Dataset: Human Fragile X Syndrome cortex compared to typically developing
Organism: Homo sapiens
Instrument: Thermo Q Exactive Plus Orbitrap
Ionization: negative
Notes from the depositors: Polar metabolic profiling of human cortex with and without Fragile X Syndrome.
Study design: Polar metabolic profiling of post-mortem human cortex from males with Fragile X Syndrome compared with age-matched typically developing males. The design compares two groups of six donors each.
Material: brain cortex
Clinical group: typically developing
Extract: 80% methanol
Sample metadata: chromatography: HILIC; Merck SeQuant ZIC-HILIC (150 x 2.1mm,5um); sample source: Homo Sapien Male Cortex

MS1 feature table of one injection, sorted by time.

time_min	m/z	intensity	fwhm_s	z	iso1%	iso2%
4.61	437.214	2.5e5	29	1	19	-
4.61	113.054	2.2e5	13	-	-	-
4.61	146.081	1.8e5	39	-	-	-
4.61	218.114	5.6e4	6	-	-	-
4.61	221.154	4.0e4	55	-	-	-
4.63	145.051	1.4e5	9	-	-	-
4.63	105.045	9.1e4	10	-	-	-
4.63	131.035	8.5e4	10	-	-	-
4.63	136.051	7.7e4	12	-	-	-
4.63	281.099	7.4e4	39	-	-	-
4.63	147.066	6.2e4	6	-	-	-
4.63	168.049	5.1e4	182	-	-	-
4.63	112.046	4.2e4	13	-	-	-
4.63	173.045	3.9e4	29	-	-	-
4.63	95.024	3.4e4	14	-	-	-
4.66	133.049	8.2e4	27	-	-	-
4.66	113.047	6.9e4	24	-	-	-
4.66	228.033	5.4e4	30	-	-	-
4.66	164.063	5.2e4	10	-	-	-
4.66	355.046	4.2e4	13	-	-	-
4.68	73.028	1.8e5	33	-	-	-
4.68	231.098	3.5e4	19	-	-	-
4.71	110.975	3.6e5	7	-	-	-
4.71	121.028	2.4e5	9	-	-	-
4.71	219.101	4.0e4	23	-	-	-
4.73	144.066	1.2e5	42	-	-	-
4.73	112.039	6.5e4	13	-	-	-
4.73	470.159	6.3e4	16	1	25	-
4.73	180.033	5.8e4	42	-	-	-
4.73	164.057	5.4e4	24	-	-	-
4.73	305.037	4.3e4	18	-	-	-
4.75	84.950	1.3e5	4	-	-	-
4.75	143.053	6.1e4	27	-	-	-
4.75	93.016	4.0e4	107	-	-	-
4.78	386.121	1.3e5	19	-	-	-
4.78	164.063	9.3e4	13	-	-	-
4.78	98.060	5.5e4	23	-	-	-
4.78	420.109	5.5e4	18	-	-	-
4.78	110.035	4.6e4	22	-	-	-
4.78	110.957	3.8e4	13	-	-	-
